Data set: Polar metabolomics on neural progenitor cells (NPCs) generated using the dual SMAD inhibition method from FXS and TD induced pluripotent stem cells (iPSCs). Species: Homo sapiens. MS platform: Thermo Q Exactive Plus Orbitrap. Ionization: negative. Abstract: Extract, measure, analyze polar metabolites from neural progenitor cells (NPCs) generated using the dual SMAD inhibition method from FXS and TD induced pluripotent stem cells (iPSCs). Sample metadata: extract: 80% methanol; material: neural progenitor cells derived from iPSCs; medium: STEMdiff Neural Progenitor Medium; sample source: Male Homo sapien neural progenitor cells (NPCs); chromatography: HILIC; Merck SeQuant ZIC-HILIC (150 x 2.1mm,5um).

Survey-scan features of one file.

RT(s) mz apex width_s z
756 302.052 3.1e7 11 1
756 240.051 6.3e6 11 1
756 663.116 2.1e6 9 1
756 159.527 1.9e6 11 2
756 216.051 1.7e6 11 -
762 91.029 4.3e6 27 -
762 122.035 4.1e6 59 -
762 120.056 2.3e6 20 1
762 118.040 2.1e6 33 1
766 96.968 2.1e6 30 -
766 145.097 1.5e6 24 1
778 106.040 2.1e7 6 -
785 106.040 2.4e7 10 -
789 173.104 1.1e7 26 -
789 96.968 2.0e6 37 -
789 131.081 2.0e6 23 -
789 195.086 1.2e6 26 -
799 106.040 2.7e7 4 -
799 83.024 8.0e6 50 -
804 106.040 2.6e7 6 -
804 91.029 4.6e6 29 -
804 118.040 2.9e6 69 1
812 106.040 2.8e7 9 -
828 96.968 1.7e6 19 -
829 132.056 8.5e6 75 -
829 91.029 5.4e6 24 1
829 122.035 5.1e6 19 -
829 120.056 2.8e6 14 1
829 110.035 2.2e6 30 -
829 137.035 1.7e6 30 -
829 111.019 1.5e6 30 -
829 152.046 1.3e6 30 -
831 83.024 9.9e6 30 1
831 82.028 3.9e6 30 -
831 92.024 3.8e6 17 -
831 108.019 2.8e6 30 -
831 82.040 2.1e6 30 -
831 125.034 2.0e6 30 -
831 94.003 1.4e6 10 -
831 138.066 1.4e6 30 -
